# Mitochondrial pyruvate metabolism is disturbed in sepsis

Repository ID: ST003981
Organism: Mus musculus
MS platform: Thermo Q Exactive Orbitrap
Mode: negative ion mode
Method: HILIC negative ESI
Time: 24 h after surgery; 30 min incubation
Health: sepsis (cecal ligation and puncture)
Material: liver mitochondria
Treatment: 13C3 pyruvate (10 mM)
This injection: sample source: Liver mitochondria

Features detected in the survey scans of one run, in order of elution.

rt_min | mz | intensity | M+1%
22.61 | 130.944 | 1.3e7 | -
22.61 | 810.123 | 3.7e6 | 26
22.62 | 255.171 | 4.9e5 | -
22.62 | 808.116 | 4.8e5 | 45
22.62 | 404.557 | 1.6e6 | -
22.62 | 239.139 | 4.8e5 | -
22.65 | 271.246 | 1.0e6 | -
22.67 | 130.944 | 1.4e7 | -
22.67 | 271.056 | 5.7e5 | -
22.71 | 185.129 | 1.3e6 | -
22.72 | 229.163 | 2.0e6 | -
22.73 | 214.144 | 9.5e6 | -
22.75 | 260.149 | 7.5e6 | -
22.76 | 228.160 | 1.5e7 | -
22.77 | 264.123 | 1.3e6 | -
22.78 | 261.153 | 9.6e5 | -
22.79 | 130.944 | 1.4e7 | -
22.79 | 278.115 | 1.5e6 | 14
22.79 | 178.087 | 9.9e5 | -
22.79 | 212.137 | 9.0e5 | -
22.79 | 209.129 | 6.6e5 | -
22.80 | 99.009 | 1.1e6 | -
22.83 | 284.185 | 2.9e6 | -
22.84 | 127.076 | 5.1e6 | 8
22.84 | 302.159 | 1.1e6 | 17
22.84 | 86.061 | 4.7e5 | -
22.85 | 258.134 | 1.2e7 | 13
22.85 | 183.102 | 3.0e6 | -
22.85 | 113.061 | 2.6e6 | -
22.85 | 115.076 | 1.8e6 | -
22.85 | 99.009 | 1.1e6 | -
22.85 | 139.113 | 6.0e5 | -
22.86 | 230.175 | 1.4e6 | -
22.86 | 343.258 | 7.5e5 | -
22.86 | 330.154 | 7.5e5 | -
22.87 | 358.058 | 5.9e5 | -
22.88 | 450.071 | 6.4e5 | -
22.90 | 211.080 | 1.2e6 | -
22.91 | 254.103 | 1.3e6 | -
22.93 | 210.077 | 1.1e7 | -
22.94 | 327.263 | 2.1e6 | 20
22.95 | 73.029 | 4.6e6 | -
22.96 | 471.270 | 8.0e5 | -
22.96 | 328.048 | 6.7e5 | -
22.97 | 156.139 | 1.9e6 | -
22.98 | 455.275 | 1.5e6 | -
22.98 | 115.921 | 5.7e5 | -
22.99 | 213.132 | 7.6e6 | 6
22.99 | 169.087 | 2.5e6 | -
22.99 | 441.260 | 5.5e5 | -
23.00 | 425.264 | 1.7e6 | 26
23.00 | 422.202 | 1.3e6 | -
23.00 | 125.097 | 8.3e5 | -
23.01 | 294.131 | 8.6e5 | -
23.01 | 237.124 | 5.6e5 | -
23.02 | 73.029 | 6.1e6 | -
23.02 | 511.339 | 6.3e5 | -
23.02 | 241.107 | 5.7e5 | -
23.03 | 188.093 | 2.1e6 | -
23.03 | 441.296 | 1.1e6 | -
23.06 | 226.138 | 1.9e6 | -
23.06 | 285.181 | 1.5e6 | 18
23.08 | 194.082 | 5.4e5 | -
23.08 | 467.276 | 4.7e5 | -
23.09 | 439.280 | 4.1e6 | 25
23.10 | 469.291 | 2.1e6 | 32
23.10 | 455.311 | 1.9e6 | 30
23.10 | 497.322 | 5.7e5 | -
23.10 | 239.148 | 5.2e5 | -
23.12 | 226.139 | 2.4e6 | -
23.12 | 322.131 | 1.5e6 | -
23.13 | 453.296 | 8.4e6 | 25
23.13 | 436.218 | 3.1e6 | 17
23.13 | 481.291 | 1.2e6 | 28
23.13 | 475.278 | 7.3e5 | -
23.13 | 262.120 | 4.9e5 | -
23.14 | 100.934 | 1.0e7 | -
23.14 | 227.142 | 1.7e6 | 14
23.14 | 99.009 | 9.3e5 | -
23.15 | 308.146 | 1.8e6 | 18
23.15 | 298.164 | 1.6e6 | -
23.16 | 116.928 | 1.1e7 | -
23.16 | 238.144 | 3.4e6 | -
23.16 | 261.153 | 1.5e6 | -
23.16 | 525.354 | 1.0e6 | -
23.16 | 328.247 | 1.0e6 | -
23.19 | 450.296 | 5.8e5 | -
23.19 | 226.180 | 5.4e5 | -
23.20 | 226.139 | 2.3e6 | -
23.20 | 286.128 | 8.9e5 | -
23.20 | 165.056 | 6.6e5 | -
23.20 | 580.433 | 5.6e5 | -
23.21 | 260.149 | 1.1e7 | -
23.21 | 353.279 | 8.0e6 | 21
23.21 | 270.243 | 5.9e6 | -
23.21 | 223.145 | 5.5e6 | 13
23.21 | 226.150 | 1.7e6 | -
23.21 | 507.344 | 1.7e6 | 31
23.21 | 226.140 | 1.5e6 | -
23.21 | 354.063 | 1.2e6 | -
23.21 | 209.105 | 9.7e5 | -
23.21 | 225.100 | 8.2e5 | -
23.21 | 220.134 | 8.1e5 | -
23.22 | 172.134 | 5.7e5 | -
23.24 | 226.151 | 1.5e6 | -
23.24 | 271.246 | 9.5e5 | -
23.28 | 271.165 | 5.2e5 | -
23.28 | 539.333 | 4.9e5 | -
23.29 | 244.118 | 1.7e6 | -
23.29 | 99.009 | 1.0e6 | -
23.29 | 283.137 | 5.8e5 | -
23.30 | 201.113 | 1.9e6 | -
23.30 | 129.092 | 1.7e6 | -
23.30 | 262.180 | 8.5e5 | -
23.31 | 325.175 | 6.7e5 | -
23.32 | 226.152 | 5.0e5 | -
23.32 | 271.154 | 9.6e5 | -
23.33 | 315.118 | 7.1e5 | -
23.35 | 282.133 | 3.6e6 | -
23.35 | 180.103 | 2.2e6 | 12
23.35 | 301.212 | 1.4e6 | 21
23.35 | 226.150 | 9.1e5 | -
23.35 | 241.191 | 9.0e5 | -
23.36 | 300.144 | 9.8e5 | -
23.38 | 314.196 | 2.3e6 | -
23.38 | 372.201 | 1.0e6 | -
23.39 | 210.113 | 5.7e6 | -
23.39 | 314.159 | 1.3e6 | 18
23.39 | 224.092 | 1.2e6 | -
23.41 | 315.199 | 4.7e5 | -
23.42 | 211.117 | 6.5e5 | -
23.43 | 198.088 | 6.8e5 | -
23.43 | 245.158 | 6.6e5 | -
23.44 | 99.009 | 8.9e5 | -
23.48 | 139.076 | 4.6e6 | 9
23.48 | 244.154 | 4.5e6 | -
23.48 | 185.118 | 8.9e5 | -
23.49 | 258.170 | 1.1e6 | -
23.51 | 251.115 | 8.8e5 | -
23.52 | 282.206 | 1.4e6 | -
23.53 | 116.928 | 9.5e6 | -
23.53 | 215.128 | 4.3e6 | -
23.53 | 212.137 | 2.4e6 | -
23.53 | 196.098 | 2.2e6 | -
23.53 | 223.082 | 1.2e6 | -
23.53 | 379.295 | 1.1e6 | -
23.53 | 99.009 | 8.4e5 | -
23.56 | 343.258 | 2.4e6 | 21
23.56 | 283.238 | 8.3e5 | -
23.56 | 216.132 | 5.5e5 | -
23.57 | 339.299 | 1.3e6 | 25
23.60 | 206.118 | 2.9e6 | -
23.61 | 127.113 | 1.6e6 | -
23.63 | 352.156 | 9.7e5 | -
23.64 | 329.206 | 5.6e5 | -
23.65 | 266.175 | 1.3e7 | 17
23.65 | 212.165 | 8.0e6 | 14
23.68 | 238.108 | 1.0e6 | -
23.68 | 295.201 | 7.3e5 | -
23.71 | 316.167 | 7.5e5 | -
23.72 | 340.211 | 1.4e7 | 20
23.72 | 116.928 | 8.8e6 | -
23.72 | 99.009 | 1.1e6 | -
23.73 | 208.097 | 7.5e5 | -
23.75 | 411.321 | 1.2e6 | -
23.76 | 209.067 | 3.8e6 | -
23.76 | 220.097 | 2.0e6 | -
23.76 | 224.165 | 1.4e6 | -
23.76 | 343.185 | 6.8e5 | -
23.77 | 252.087 | 5.7e5 | -
23.78 | 168.139 | 1.1e6 | -
23.79 | 184.098 | 2.3e6 | -
23.80 | 264.123 | 1.5e6 | -
23.82 | 207.150 | 2.7e6 | -
23.83 | 270.134 | 6.4e6 | 14
23.83 | 253.155 | 3.2e6 | 12
23.83 | 99.009 | 9.9e5 | -
23.83 | 287.196 | 9.3e5 | -
23.84 | 399.321 | 4.4e6 | 23
23.86 | 169.123 | 1.0e6 | -
23.86 | 343.222 | 4.7e5 | -
23.87 | 141.092 | 1.0e7 | 9
23.87 | 300.180 | 9.4e6 | 16
23.87 | 213.113 | 6.8e6 | 11
23.88 | 260.149 | 6.1e6 | 13
23.88 | 123.081 | 1.5e6 | -
23.88 | 274.129 | 1.2e6 | -
23.89 | 285.253 | 6.5e5 | -
23.91 | 242.175 | 7.9e6 | -
23.91 | 222.149 | 2.7e6 | -
23.92 | 313.212 | 3.0e6 | 19
23.93 | 225.113 | 5.8e5 | -
23.94 | 242.132 | 1.8e6 | -
23.94 | 192.139 | 1.0e6 | -
23.94 | 271.084 | 1.0e6 | -
23.94 | 299.232 | 7.0e5 | -
23.95 | 243.178 | 1.2e6 | -
23.95 | 327.263 | 1.1e6 | -
23.96 | 582.449 | 6.7e5 | -
23.96 | 422.202 | 4.7e5 | -
23.97 | 483.307 | 1.6e6 | 30
23.98 | 196.134 | 5.7e6 | 11
23.99 | 224.092 | 2.5e6 | 14
23.99 | 485.322 | 1.2e6 | 29
24.00 | 242.146 | 2.3e6 | -
24.00 | 242.129 | 9.8e5 | -
24.00 | 242.151 | 5.4e5 | -
24.00 | 338.126 | 4.7e5 | -
24.01 | 253.191 | 7.3e5 | -
24.02 | 272.149 | 1.5e6 | -
24.02 | 557.344 | 9.4e5 | -
24.02 | 452.213 | 3.3e6 | 17
24.02 | 198.150 | 2.1e6 | -
24.02 | 507.269 | 5.9e5 | -
24.03 | 485.286 | 1.6e7 | 26
24.03 | 170.155 | 1.5e7 | 11
24.03 | 140.108 | 1.6e6 | -
24.03 | 324.141 | 1.5e6 | -
24.03 | 114.092 | 1.4e6 | -
24.03 | 471.307 | 7.2e5 | -
24.03 | 97.066 | 5.2e5 | -
24.04 | 243.136 | 1.4e6 | -
24.05 | 242.133 | 2.9e6 | -
24.05 | 355.258 | 1.4e6 | 22
24.05 | 354.190 | 1.3e6 | 22
24.06 | 294.169 | 1.6e7 | 17
24.06 | 342.063 | 4.9e6 | 8
24.06 | 242.132 | 3.2e6 | -
24.06 | 537.318 | 1.5e6 | 30
24.06 | 305.134 | 7.3e5 | -
24.06 | 242.127 | 5.3e5 | -
24.07 | 274.201 | 2.1e6 | -
24.07 | 242.147 | 1.9e6 | 14
24.07 | 242.149 | 1.2e6 | -
24.07 | 527.333 | 7.1e5 | -
24.07 | 483.270 | 5.6e5 | -
24.07 | 283.173 | 4.9e5 | -
24.09 | 242.134 | 2.3e6 | -
24.10 | 330.227 | 1.7e6 | 20
24.10 | 343.066 | 5.4e5 | -
24.11 | 513.354 | 1.0e6 | 26
24.12 | 270.206 | 1.7e6 | -
24.13 | 270.087 | 1.5e6 | -
24.14 | 73.029 | 4.4e6 | -
24.14 | 251.131 | 5.8e5 | -
24.16 | 269.087 | 1.4e7 | 9
24.17 | 211.153 | 1.5e6 | -
24.18 | 73.029 | 1.4e7 | -
24.19 | 281.186 | 1.3e6 | -
24.20 | 240.160 | 1.1e7 | 13
24.20 | 270.170 | 3.6e6 | -
24.20 | 226.135 | 1.2e6 | -
24.20 | 199.134 | 9.6e5 | -
24.20 | 324.191 | 6.3e5 | -
24.22 | 226.137 | 2.0e6 | -
24.23 | 521.323 | 1.6e6 | -
24.23 | 497.359 | 9.8e5 | -
24.23 | 491.273 | 9.5e5 | -
24.24 | 469.291 | 1.0e7 | 25
24.24 | 226.138 | 4.4e6 | -
24.24 | 467.312 | 1.5e6 | 30
24.26 | 128.108 | 4.1e6 | -
24.26 | 455.311 | 1.2e6 | -
24.26 | 242.134 | 5.6e5 | -
24.27 | 436.218 | 7.0e6 | 18
24.27 | 326.068 | 1.9e6 | -
24.27 | 262.120 | 1.4e6 | -
24.27 | 541.349 | 1.0e6 | -
24.27 | 406.207 | 1.0e6 | -
24.27 | 264.118 | 5.0e5 | -
24.28 | 116.928 | 1.1e7 | -
24.28 | 475.278 | 8.0e6 | 26
24.28 | 171.122 | 5.0e6 | -
24.28 | 455.302 | 3.7e6 | 14
24.28 | 297.180 | 1.7e6 | 20
24.28 | 324.120 | 1.1e6 | -
24.28 | 326.159 | 9.0e5 | -
24.28 | 493.327 | 7.4e5 | -
24.28 | 311.121 | 6.2e5 | -
24.28 | 580.433 | 5.2e5 | -
24.29 | 100.934 | 1.1e7 | -
24.29 | 308.146 | 4.4e6 | 16
24.29 | 227.142 | 3.5e6 | 12
24.29 | 126.129 | 2.1e6 | -
24.29 | 523.339 | 1.3e6 | 40
24.29 | 553.312 | 5.5e5 | -
24.29 | 628.283 | 5.0e5 | -
24.30 | 99.009 | 1.1e6 | -
24.30 | 522.326 | 4.9e5 | -
24.31 | 652.490 | 1.1e6 | -
24.31 | 508.339 | 9.5e5 | -
24.31 | 453.309 | 5.5e5 | -
24.32 | 322.131 | 1.4e6 | -
24.32 | 388.196 | 9.1e5 | -
24.32 | 229.151 | 8.6e5 | -
24.32 | 226.179 | 8.2e5 | -
24.33 | 226.109 | 8.0e5 | -
24.33 | 226.234 | 6.2e5 | -
24.33 | 724.412 | 5.0e5 | -
24.33 | 342.154 | 4.8e5 | -
24.34 | 226.140 | 4.5e6 | -
24.34 | 226.150 | 4.0e6 | -
24.34 | 182.155 | 2.7e6 | -
24.34 | 226.180 | 6.1e5 | -
24.35 | 284.149 | 1.9e6 | -
24.37 | 128.108 | 4.1e6 | 9
24.37 | 113.024 | 2.0e6 | -
24.37 | 284.102 | 7.2e5 | -
24.37 | 450.234 | 5.4e5 | -
24.38 | 226.132 | 8.4e5 | -
24.38 | 555.329 | 4.8e5 | -
24.39 | 249.031 | 5.7e5 | -
24.40 | 226.150 | 4.2e6 | 14
24.40 | 539.333 | 1.4e6 | 32
24.40 | 507.344 | 1.1e6 | 27
24.40 | 495.343 | 5.9e5 | -
24.41 | 509.323 | 4.9e5 | -
24.42 | 101.024 | 1.0e7 | -
24.42 | 258.134 | 8.7e6 | 12
24.42 | 226.155 | 9.3e5 | -
24.43 | 512.334 | 1.6e6 | 29
24.43 | 271.173 | 6.2e5 | -
24.47 | 437.222 | 5.6e5 | -
24.48 | 497.322 | 5.4e5 | -
24.50 | 200.129 | 3.9e6 | 11
24.50 | 481.328 | 5.2e5 | -
24.51 | 226.150 | 1.9e6 | -
24.51 | 301.175 | 6.2e5 | -
24.51 | 241.191 | 4.7e5 | -
24.53 | 226.151 | 1.8e6 | -
24.53 | 370.258 | 5.4e5 | -
24.54 | 525.354 | 2.1e6 | 34
24.54 | 285.181 | 1.3e6 | 16
24.58 | 327.191 | 6.6e5 | -
24.59 | 574.386 | 8.3e5 | -
24.62 | 258.170 | 2.3e6 | -
24.63 | 142.124 | 5.3e6 | 9
24.64 | 385.269 | 7.0e5 | -
24.65 | 509.359 | 1.1e6 | -
24.66 | 312.126 | 1.3e6 | -
24.66 | 167.071 | 6.0e5 | -
24.67 | 240.123 | 3.6e6 | 15
24.67 | 400.325 | 3.0e6 | 14
24.67 | 511.339 | 2.9e6 | -
24.67 | 301.248 | 6.3e5 | -
24.67 | 251.176 | 6.2e5 | -
24.67 | 338.268 | 5.9e5 | -
24.67 | 234.113 | 5.1e5 | -
24.67 | 191.108 | 4.8e5 | -
24.68 | 566.454 | 2.2e6 | 39
24.68 | 197.118 | 1.9e6 | -
24.68 | 328.175 | 9.2e5 | -
24.69 | 311.168 | 6.1e5 | -
24.71 | 292.154 | 9.4e5 | -
24.71 | 226.139 | 8.2e5 | -
24.72 | 225.132 | 4.8e5 | -
24.73 | 399.321 | 1.3e7 | -
24.73 | 512.342 | 7.8e5 | -
24.73 | 372.201 | 5.2e5 | -
24.74 | 227.128 | 1.2e7 | 13
24.74 | 242.175 | 6.9e6 | 14
24.74 | 184.134 | 3.1e6 | 11
24.74 | 310.164 | 3.1e6 | -
24.74 | 320.162 | 1.1e6 | 21
24.74 | 330.190 | 6.4e5 | -
24.74 | 166.124 | 5.4e5 | -
24.74 | 156.099 | 5.2e5 | -
24.74 | 456.296 | 4.7e5 | -
24.75 | 344.206 | 5.4e6 | 17
24.75 | 230.147 | 2.8e6 | -
24.76 | 370.185 | 1.3e6 | -
24.78 | 306.181 | 6.8e5 | -
24.79 | 213.149 | 8.6e5 | -
24.79 | 340.138 | 8.5e5 | -
24.79 | 340.174 | 6.9e5 | -
24.80 | 157.106 | 7.0e6 | 5
24.80 | 283.238 | 1.2e6 | -
24.81 | 266.139 | 2.0e6 | 15
24.82 | 343.258 | 3.6e6 | 22
24.83 | 324.143 | 9.2e5 | -
24.83 | 289.164 | 8.7e5 | -
24.83 | 345.274 | 6.6e5 | -
24.83 | 225.160 | 6.1e5 | -
24.84 | 267.207 | 7.2e5 | -
24.84 | 138.092 | 6.5e5 | -
24.84 | 411.121 | 5.7e5 | -
24.85 | 243.171 | 3.8e6 | -
24.85 | 285.253 | 6.5e5 | -
24.86 | 130.944 | 1.5e7 | -
24.86 | 302.196 | 2.0e6 | -
24.87 | 244.174 | 5.0e5 | -
24.88 | 312.180 | 3.9e6 | 17
24.88 | 220.097 | 5.7e5 | -
24.89 | 315.227 | 6.8e5 | -
24.90 | 156.106 | 5.3e5 | -
24.91 | 238.108 | 3.2e6 | 14
24.91 | 296.149 | 1.3e6 | 23
24.92 | 255.207 | 5.8e5 | -
24.94 | 329.206 | 9.7e5 | -
24.94 | 306.133 | 5.3e5 | -
